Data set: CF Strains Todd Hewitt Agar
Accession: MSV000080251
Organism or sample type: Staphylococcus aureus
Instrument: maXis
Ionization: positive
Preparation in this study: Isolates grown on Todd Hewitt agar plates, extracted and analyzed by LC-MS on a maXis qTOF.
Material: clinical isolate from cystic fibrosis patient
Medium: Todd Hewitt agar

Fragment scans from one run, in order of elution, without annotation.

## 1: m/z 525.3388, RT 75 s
MZ|norm. int.
86.0969|15
107.1109|14
117.0721|17
118.0614|18
132.1004|17
157.1080|19
181.1033|19
201.1168|17
212.1287|16
212.1489|19
215.1068|16
220.0948|18
222.0840|17
226.1507|18
230.1367|14
236.1619|15
244.1664|55
244.2026|16
256.0992|18
262.1310|15
276.1039|19
276.1501|16
283.0574|16
283.1878|16
328.0477|19
336.2426|19
338.0750|23
338.9602|16
339.9747|16
341.2179|100
342.2314|28
358.1349|14
392.1121|14
394.0512|17
436.2472|16
523.2226|19

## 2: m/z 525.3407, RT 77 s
MZ|norm. int.
84.0816|16
86.0987|12
103.0518|13
111.1101|12
113.0886|15
129.1016|15
130.1019|12
136.0766|21
143.1215|13
172.1034|14
188.0684|13
196.0105|14
201.1194|19
234.1225|15
243.1196|14
244.1327|13
244.1644|32
245.1696|14
247.0939|12
267.1304|15
276.1566|12
282.1817|12
286.1729|16
295.1267|12
302.1082|12
303.1262|12
306.1144|22
320.1244|12
330.7355|13
341.2180|100
342.2227|32
348.0715|15
367.8112|14
368.0095|13
392.2144|13
525.3403|13

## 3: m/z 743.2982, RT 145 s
MZ|norm. int.
126.0586|10
141.0622|9
168.0666|15
168.0900|12
186.0819|9
188.0697|13
204.0990|9
205.0976|10
210.0721|9
214.8297|10
222.1080|9
228.0875|20
286.1728|10
302.1299|9
318.0505|9
318.1176|100
319.1283|28
320.1291|14
367.1214|8
440.6509|10
447.1447|11
471.2388|8
472.4954|8
497.1765|8
521.1973|20
522.1959|8
539.2040|10
541.1112|9
553.2198|9
560.0956|10
603.1356|9
612.0538|8
668.2368|8
672.1686|8
689.2059|10
712.1639|8

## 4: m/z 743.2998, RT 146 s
MZ|norm. int.
126.0542|16
138.0551|9
144.0791|4
147.0748|4
168.0669|16
204.0854|13
205.0950|8
218.8871|3
222.0988|4
228.0839|12
244.1344|3
250.1248|3
303.1409|4
311.0907|3
318.1167|100
319.1203|3
320.1279|4
324.1740|3
326.1815|4
336.1290|5
339.9856|4
351.0560|4
372.1971|4
373.2065|3
382.0838|4
429.1594|4
471.1440|3
500.2664|4
506.0231|3
517.1966|4
517.2509|5
521.2042|3
540.2185|3
620.2780|3
655.3090|3
690.3311|4

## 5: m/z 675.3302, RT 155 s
MZ|norm. int.
84.0816|4
102.0593|5
112.0908|5
148.0794|5
156.1128|7
169.8394|5
185.1627|4
197.1333|4
198.1228|5
217.1202|10
226.1230|8
227.1158|5
233.1349|5
241.1298|11
259.0969|4
268.1290|5
269.1226|6
274.1331|7
280.0285|4
282.1850|7
303.1277|5
333.1004|4
341.2240|7
354.2179|6
372.1712|4
395.2221|5
406.6677|5
431.1714|5
488.9134|5
500.2949|5
503.4506|5
529.2486|7
530.2661|6
542.3344|4
658.2994|12
675.3336|100

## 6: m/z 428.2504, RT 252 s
MZ|norm. int.
123.1186|24
129.1011|23
131.1078|21
143.0947|25
158.1830|23
164.0826|21
169.1315|38
171.1137|23
175.1175|22
188.0699|31
197.1246|34
199.1035|21
199.1866|25
209.1330|21
219.1436|29
229.1535|53
248.1429|21
263.1365|48
280.1656|35
293.1616|24
294.1904|28
295.1254|21
296.1963|63
297.1918|30
298.1740|97
315.1463|21
325.1649|20
355.2311|21
360.1950|61
369.2517|25
379.2703|21
384.6707|25
395.2633|29
397.2421|100
398.2470|27
426.2716|23

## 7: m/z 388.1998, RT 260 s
MZ|norm. int.
46.0144|31
91.0583|31
149.0240|96
149.0683|35
171.1502|100
181.0955|43
202.1077|32
205.1430|47
215.1361|34
246.0579|34
253.0924|34
259.7101|34
306.1512|33
311.1315|54
312.1225|64
314.1343|36
341.1944|31
345.6628|32
346.1650|35
360.6721|31
361.1701|37
361.6694|69
362.1706|57
368.6660|92
369.1685|51
370.1633|36
375.6535|38
376.1614|31
384.6691|57

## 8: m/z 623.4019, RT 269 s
MZ|norm. int.
110.0840|18
114.1035|21
136.0931|16
169.1540|15
172.1691|28
173.1487|24
189.1345|17
199.1634|100
199.1977|20
217.1729|15
229.1756|23
245.1454|19
268.1931|16
296.1833|20
298.2386|42
299.2465|15
329.2101|15
330.2064|17
344.2152|27
366.2043|15
425.3124|16
426.2524|16
455.2931|23
463.8122|17
474.7894|53
475.2906|29
484.8009|18
487.3475|16
505.3643|18
514.0446|16
521.8265|16
530.3502|15
534.1188|18
554.3761|15
581.3730|15
581.9772|16

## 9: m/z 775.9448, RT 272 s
MZ|norm. int.
120.0809|12
185.1077|10
185.1672|10
212.1087|10
227.1059|31
229.1247|11
230.1164|13
244.1296|15
245.1159|21
247.1338|22
287.6910|11
296.2005|12
327.2115|12
344.1857|100
345.1901|39
360.2018|23
396.2740|13
409.2013|11
472.2429|27
473.2738|15
474.2847|11
475.2881|15
508.2813|15
518.2692|10
525.3201|21
526.3116|12
527.7984|10
583.3259|25
584.3380|19
606.3792|32
624.3746|91
625.3787|31
626.3821|13
722.4222|13
773.5051|11
774.4193|11

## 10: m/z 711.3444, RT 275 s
MZ|norm. int.
101.0590|9
120.0520|10
120.0706|9
176.1359|11
199.0900|12
200.1113|17
217.8345|11
227.0811|30
229.0940|10
242.0956|11
245.0906|13
251.1262|17
263.1136|10
316.6671|10
326.1616|10
342.1461|11
344.1526|100
345.1568|25
360.1591|11
395.2337|13
397.2087|23
425.1787|10
463.1427|9
483.9265|9
486.0979|12
496.2719|25
541.7728|10
542.1616|10
556.2534|9
583.2817|19
583.6531|9
584.2705|12
588.7885|11
593.9609|10
620.2417|10
621.9459|9

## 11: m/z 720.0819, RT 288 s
MZ|norm. int.
173.1287|22
199.1477|10
201.1237|21
227.1035|17
245.1150|8
263.1000|8
295.1906|13
304.1795|9
314.1855|9
340.1574|9
342.1812|33
343.1882|10
376.2204|11
409.7394|9
453.2458|17
473.2743|100
474.2760|34
475.2822|9
486.2586|9
492.3362|8
536.7767|8
537.2946|8
540.0425|8
545.7878|13
546.8036|8
572.3396|12
593.3638|8
635.3563|22
636.3394|11
638.3483|31
639.3533|9
653.1263|10
653.2076|9
653.3605|32
654.3652|19
684.8953|12

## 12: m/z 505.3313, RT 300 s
MZ|norm. int.
51.0705|11
116.0755|11
136.0727|10
143.0304|11
161.1242|12
178.1370|9
202.0329|9
209.1184|12
223.0467|10
226.1959|12
227.1087|9
233.1034|9
243.1307|13
254.1418|9
254.1704|11
257.1263|12
260.1090|11
266.1779|14
273.0291|11
274.0582|10
281.0360|13
281.1293|9
288.1522|10
338.9437|10
341.2350|13
346.6618|10
356.1943|11
360.0692|15
375.2004|10
381.0529|11
402.9341|9
415.2760|9
416.9606|8
448.2889|12
475.2930|11
505.3327|100

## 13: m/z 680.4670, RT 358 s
MZ|norm. int.
209.0156|14
253.1137|20
267.0908|24
293.1724|20
296.8052|15
335.9944|13
360.1947|18
361.2368|14
371.0735|26
382.7945|17
387.1747|24
396.8768|17
399.9281|13
404.3211|15
407.2604|15
425.8867|16
435.1631|20
435.7895|20
440.2204|18
453.7533|20
469.3152|14
489.0179|22
493.1060|15
494.8241|13
495.9574|15
496.7767|19
500.6879|20
505.0477|14
516.0118|19
569.2874|15
574.1785|20
576.7728|19
585.1242|20
606.5568|15
625.0108|15
680.4609|100

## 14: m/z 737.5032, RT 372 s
MZ|norm. int.
117.0899|14
132.0088|12
138.9030|11
162.0522|13
167.0553|12
175.1312|20
227.0077|13
242.1841|13
246.7281|10
249.1697|13
283.2477|19
339.2159|19
369.2457|10
375.3791|13
390.7861|12
429.2290|11
434.9355|12
437.1898|29
438.1983|11
439.1829|11
453.1611|20
478.3118|13
493.1992|11
501.8991|18
537.1274|11
538.1830|11
546.6370|13
562.9593|12
563.1527|12
565.1169|10
601.0522|12
602.9203|12
606.1071|14
695.4980|21
735.9225|12
737.4994|100

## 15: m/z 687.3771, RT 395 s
MZ|norm. int.
109.1241|9
121.1003|12
124.1226|8
173.7869|8
229.9948|9
235.9632|10
298.2115|11
317.1375|8
323.1499|8
327.1371|9
331.7194|8
335.1516|35
337.1032|10
353.1261|12
353.1570|37
354.1627|10
357.1369|10
376.8096|8
390.2756|8
407.1608|8
409.1861|100
409.2333|8
410.1929|33
410.2778|8
413.2753|10
425.1247|8
428.1988|9
440.7927|8
465.0965|9
475.1869|8
538.8245|8
595.3517|11
595.4125|8
642.0387|11
662.3503|8
685.3181|8

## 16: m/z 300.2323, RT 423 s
MZ|norm. int.
105.0309|7
107.0617|7
120.0462|9
129.1131|4
131.0038|9
132.0525|7
134.0152|5
134.8958|9
146.8581|8
146.9714|8
155.0938|8
158.0639|12
158.9574|10
159.0686|63
159.0953|11
160.0687|19
168.0825|8
172.0732|63
173.0799|13
175.0921|8
177.1155|7
178.0400|7
183.0697|5
184.0752|50
185.0845|18
186.0896|14
198.0949|8
206.0266|9
214.1226|12
228.1394|11
298.2188|20
300.2334|100

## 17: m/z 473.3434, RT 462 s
MZ|norm. int.
82.1028|14
143.0832|16
148.0792|14
160.9911|17
175.0312|13
185.1408|8
193.0460|12
211.0506|15
222.9703|7
226.8879|15
257.1114|18
261.1819|9
276.0472|15
292.2441|13
298.9498|8
303.1820|16
314.0919|13
315.1850|9
319.1998|13
337.2124|9
341.2362|11
345.1805|15
347.1889|13
357.1493|15
362.1634|11
363.1363|14
371.1623|11
375.2172|10
413.2643|12
414.2711|9
436.9775|14
468.9066|14
469.0142|9
470.7680|7
471.2340|11
473.3453|100

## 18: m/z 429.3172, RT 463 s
MZ|norm. int.
90.9765|5
97.1061|7
98.9839|6
105.0612|6
115.0523|5
131.0126|4
142.9477|6
148.9199|5
151.9628|7
153.0725|4
166.9834|7
180.0239|5
184.9786|7
229.9494|5
235.1331|8
240.9420|9
244.9079|7
276.9331|7
295.1912|4
311.3047|14
312.2942|6
313.9158|5
324.3229|7
337.2088|5
340.2308|6
348.4235|3
371.1620|5
373.2214|4
386.1822|6
391.1280|5
392.8835|5
412.3959|4
419.8207|6
424.5057|4
427.7434|6
429.3155|100

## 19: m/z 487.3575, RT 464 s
MZ|norm. int.
78.8943|9
129.9113|11
130.0949|11
162.0471|11
185.0840|10
188.0028|10
208.9554|11
211.0786|9
228.1353|6
243.1038|9
245.0604|11
265.9455|6
274.0987|13
314.1800|8
320.9426|11
325.8724|8
341.1298|10
343.2196|12
345.2729|8
347.0704|10
371.1577|13
372.1622|9
375.1788|10
376.0264|11
379.0856|7
398.1455|8
419.1693|6
473.2558|8
487.3597|100

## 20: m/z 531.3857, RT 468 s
MZ|norm. int.
80.9466|14
123.0351|9
162.0470|10
164.9268|8
167.1991|11
180.9771|8
235.9810|10
241.1022|6
244.9637|8
267.1200|10
280.0246|12
296.9730|9
297.2403|10
303.9576|16
326.7914|13
330.1782|11
333.1323|8
337.1391|10
362.0760|9
371.0696|9
372.2845|8
381.1898|13
399.0262|9
413.2194|12
424.9927|8
439.1949|11
445.0258|9
457.1727|5
464.7827|12
467.1901|10
473.1515|8
475.1860|8
511.2997|7
512.2569|7
524.2767|6
531.3836|100

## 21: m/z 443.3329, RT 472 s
MZ|norm. int.
133.0889|6
137.0627|4
139.1137|5
176.0766|6
177.0434|4
182.1262|5
184.0818|6
184.2248|4
190.0414|3
202.8849|5
208.1284|6
223.0948|6
226.1474|5
230.1150|5
246.1380|3
246.8871|4
272.1502|5
297.2437|3
299.1695|4
308.8396|4
313.2289|3
324.3272|6
324.9934|4
325.2300|5
329.2108|4
335.1563|6
340.3184|5
341.2689|6
343.2291|3
357.1489|4
358.7210|5
377.2103|3
420.9819|5
441.0465|5
441.3972|6
443.3335|100

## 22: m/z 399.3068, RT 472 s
MZ|norm. int.
79.0160|18
118.9614|7
136.9301|14
163.1547|15
191.1447|12
201.1303|9
249.0910|15
261.1399|10
296.2916|13
297.3191|11
298.2968|10
299.2555|15
303.8190|8
310.3016|9
319.2066|8
357.1564|14
367.8446|17
397.2372|9
397.4710|12
399.3041|100

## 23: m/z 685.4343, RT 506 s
MZ|norm. int.
89.0583|3
139.0364|3
207.0945|4
263.1484|3
271.1706|4
272.1995|4
289.1683|4
353.2657|100
354.2700|17
355.2683|6
357.1510|4
423.2039|3
441.2722|3
665.4490|3
682.3643|3
685.4333|49

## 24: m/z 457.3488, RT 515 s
MZ|norm. int.
85.0687|11
108.0426|9
109.1011|6
116.0609|11
162.0498|9
184.8892|7
189.0015|7
193.1260|5
201.0176|9
217.1081|6
230.0578|9
237.1093|13
257.1622|7
264.1329|10
279.1571|8
283.9169|9
291.2016|11
295.2285|6
313.2783|10
318.8268|5
326.9748|5
327.2337|10
344.2280|7
351.1298|7
358.3635|7
388.0045|10
413.2680|8
417.7903|5
431.8272|12
439.0658|5
439.4200|8
452.2470|6
454.3718|9
455.0882|8
457.3495|100

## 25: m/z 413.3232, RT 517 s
MZ|norm. int.
147.1181|8
153.0455|7
154.0555|8
169.1250|7
214.1717|6
233.1196|4
245.9015|7
266.9775|7
301.1331|11
306.9669|9
309.2036|7
327.0831|5
355.2211|8
357.1383|8
360.2632|14
399.0785|7
410.3801|7
411.2545|5
413.3221|100

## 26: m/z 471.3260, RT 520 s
MZ|norm. int.
90.9745|17
115.0842|11
147.1203|15
164.9262|12
171.0874|12
199.1112|14
222.1131|11
229.1601|7
251.0401|20
282.1911|10
287.2191|10
331.1904|9
371.1578|7
399.0262|8
414.3558|9
456.4674|7
469.3411|15
469.5047|10
471.3277|100

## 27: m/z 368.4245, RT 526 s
MZ|norm. int.
170.9993|7
176.0661|9
184.1630|9
202.0847|6
204.8835|11
209.1826|7
260.0300|8
269.2723|10
294.1812|8
324.3232|31
324.3886|9
325.3283|7
352.3979|5
368.4201|100

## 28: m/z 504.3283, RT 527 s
MZ|norm. int.
119.0852|15
148.1108|13
153.0504|16
162.1225|23
163.1143|28
176.0717|17
179.0672|13
184.8489|13
190.1189|41
191.1052|14
197.0895|17
208.1324|27
216.1038|13
234.1111|26
236.1262|38
249.1076|35
254.1370|45
268.1937|13
332.1772|21
360.3160|14
388.2379|20
389.2355|13
390.1830|24
392.2064|26
393.2213|13
395.1771|16
419.3282|13
427.3367|15
442.2923|22
443.0911|21
444.3049|45
445.3000|15
457.2723|29
502.3133|21
502.3714|17
504.3291|100

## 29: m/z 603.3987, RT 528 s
MZ|norm. int.
89.0584|20
133.0856|17
166.0933|22
177.1140|13
185.1707|16
188.1092|13
190.0801|18
196.8682|23
200.8601|13
214.9928|16
221.1457|13
235.1424|17
239.0973|12
277.0656|13
310.8521|13
311.3325|13
321.2312|13
331.0859|19
342.1404|22
376.2347|12
414.2957|13
430.2924|13
431.2496|16
456.3322|14
487.3132|13
496.1573|13
498.4048|14
519.9713|13
521.4138|20
544.3806|25
584.4328|13
591.4026|13
601.3547|20
601.4911|16
601.5546|14
603.4001|100

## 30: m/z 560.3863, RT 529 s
MZ|norm. int.
127.8533|43
133.0961|57
134.0887|42
144.0731|50
166.0946|56
177.1126|100
186.9441|43
199.0976|33
209.0993|47
221.1399|36
232.1404|35
242.9336|44
243.1133|36
254.1373|47
261.1662|45
267.0881|36
283.1843|45
316.9666|46
377.2304|34
387.1916|34
391.1717|33
419.3814|55
422.3912|38
427.1561|38
443.2085|39
446.2143|35
463.2487|44
467.8100|39
471.0706|47
482.3161|46
504.3386|34
523.2860|41
547.5209|33
557.3281|44
557.4609|42
557.5533|35

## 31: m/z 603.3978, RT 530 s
MZ|norm. int.
97.1003|11
121.1005|11
133.1030|13
137.0630|13
140.1288|16
185.0815|18
213.1170|15
224.1774|12
231.1364|15
233.0773|17
237.1190|12
239.2358|14
240.2639|15
245.1571|14
275.0147|12
279.2009|12
285.1817|12
289.1568|12
315.2101|11
325.2083|19
381.2804|12
399.2256|11
401.2658|12
407.2212|12
409.2610|12
409.3104|12
459.3568|14
461.3359|12
521.1464|11
522.3906|13
537.1464|13
542.3328|15
543.3713|14
601.3405|15
601.3900|11
603.3933|100

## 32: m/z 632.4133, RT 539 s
MZ|norm. int.
109.0432|12
117.0849|10
234.1559|12
244.1373|11
252.0969|10
266.1209|13
266.1663|14
287.2231|11
293.0982|11
301.2117|20
302.2178|10
308.1471|15
312.1400|11
337.0997|13
338.2175|10
351.1790|11
390.1620|13
420.2368|11
460.2660|17
461.2659|11
462.2736|11
493.3190|11
499.9731|11
503.2991|12
506.3480|12
515.3245|13
520.2812|19
521.2837|30
570.4133|11
572.3976|50
574.4096|13
575.3541|16
576.3879|23
629.4171|13
630.3312|11
632.4104|100

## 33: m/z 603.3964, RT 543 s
MZ|norm. int.
159.1000|12
162.0219|14
178.1405|13
187.1072|13
206.0804|12
223.1430|11
242.2801|16
245.1414|13
250.1439|13
288.1535|15
290.1716|12
303.1476|11
306.2046|13
307.1968|12
317.8908|16
325.2151|21
333.1421|15
334.1331|12
344.1842|15
353.2082|11
361.2090|18
407.2129|16
407.2650|14
409.2721|14
447.2603|11
447.2936|11
491.2689|27
521.3943|37
543.3766|28
546.4141|13
555.8739|11
577.4995|13
600.0148|12
600.8771|12
601.4713|12
603.3978|100

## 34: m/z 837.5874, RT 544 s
MZ|norm. int.
131.0673|12
173.0853|11
178.1246|19
185.1166|13
230.2601|11
233.0407|10
269.8631|9
290.1953|11
333.1364|14
337.1652|11
375.2829|12
414.2674|11
418.2664|11
423.4253|9
424.4076|9
447.3402|9
476.1753|9
482.1281|10
489.4012|10
501.3249|15
503.3210|9
504.2892|12
507.3160|10
519.3913|15
524.1547|10
537.1184|11
551.3275|13
566.2087|10
677.3477|14
748.4718|11
775.4468|11
776.3716|11
810.0747|9
814.5734|10
829.8155|12
837.5896|100

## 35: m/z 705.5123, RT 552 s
MZ|norm. int.
81.0703|10
113.8910|10
129.9952|15
132.0979|9
175.0406|11
184.0739|16
230.0338|10
247.2436|10
277.1515|18
277.2077|12
279.2703|9
303.1855|10
305.7628|12
325.2626|9
349.9986|10
350.3036|9
367.2695|10
391.2459|10
403.2668|11
407.3731|10
417.2747|9
430.0942|9
437.2103|10
475.2688|9
495.2647|10
496.2556|10
514.9019|9
543.8007|10
547.5760|10
607.3917|29
614.8892|9
645.4326|9
663.4467|13
702.4487|9
703.4485|28
705.5118|100

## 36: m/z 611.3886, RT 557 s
MZ|norm. int.
87.0446|54
127.0367|18
133.0861|13
177.1103|14
181.0795|12
200.1224|20
203.1263|13
204.1251|14
233.1718|13
236.1287|17
250.1128|14
255.0350|12
270.2330|15
273.1077|14
283.2672|17
285.8070|15
299.3084|21
309.1635|13
312.3479|13
336.9982|12
338.8510|13
369.3806|11
371.1670|12
418.7312|13
435.3765|18
451.2306|16
458.2975|16
477.3051|13
513.0963|14
571.0033|15
586.0118|13
595.4728|21
596.3651|12
596.4670|12
608.3426|12
611.3824|100

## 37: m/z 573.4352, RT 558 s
MZ|norm. int.
107.9667|8
111.1208|6
132.1029|9
137.0982|7
165.0169|6
171.0439|6
175.0346|9
179.9124|7
185.0954|8
224.2345|8
239.0795|7
240.1381|10
242.2839|8
247.1756|8
265.1818|7
276.2199|7
290.1555|7
290.9416|7
293.1770|7
301.2152|7
303.2281|7
304.1634|6
305.1697|9
312.0388|7
331.1592|8
331.1882|8
373.1497|6
383.2591|10
401.2269|8
443.8836|7
461.2899|6
462.2827|7
492.3667|9
513.4206|9
570.5331|7
573.4340|100

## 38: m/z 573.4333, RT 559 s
MZ|norm. int.
82.9445|9
158.1239|6
160.0369|7
165.0934|9
173.1353|8
181.9499|7
184.8898|9
193.1211|10
226.1106|7
230.0616|7
233.0867|6
256.1217|9
260.1684|7
261.1023|7
281.1812|9
295.1168|9
300.9612|8
311.0946|8
312.8257|7
342.7701|9
346.7899|8
350.1483|6
383.0214|6
427.3170|7
447.3369|10
461.2981|10
462.2892|7
465.2473|8
470.5062|7
486.3856|10
494.9988|7
515.3273|6
555.4814|8
557.0286|9
568.4595|10
573.4336|100

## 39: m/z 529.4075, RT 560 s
MZ|norm. int.
91.0694|8
93.0703|5
171.7903|5
172.0353|7
177.0885|5
183.1176|6
184.8961|8
185.0847|7
185.9368|6
186.8949|9
193.0431|11
211.0525|5
233.0738|7
240.8435|6
254.9705|7
267.1461|6
283.2897|7
285.8328|5
299.1731|7
313.1623|7
315.2236|5
323.1685|8
331.2303|6
343.1740|7
383.2926|6
389.3174|7
411.2540|6
432.3148|6
471.3114|5
491.3062|5
493.3843|7
497.2289|5
504.3333|6
517.9962|7
527.2825|7
529.4036|100

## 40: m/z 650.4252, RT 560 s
MZ|norm. int.
97.0983|13
242.1048|12
266.1885|17
285.1476|20
305.1703|13
320.9246|13
326.1711|20
344.1770|11
353.3573|13
361.2785|12
378.2653|15
397.2770|19
408.2280|12
415.1089|17
416.7365|13
439.2867|12
450.2919|14
456.2875|24
463.2456|12
465.4518|12
475.3119|14
478.2804|14
478.3245|11
479.2902|12
567.9034|12
568.4241|35
570.4027|16
590.3950|43
591.1507|13
591.4043|18
604.3802|14
631.4235|15
647.4189|12
647.5161|13
648.4105|12
650.4207|100
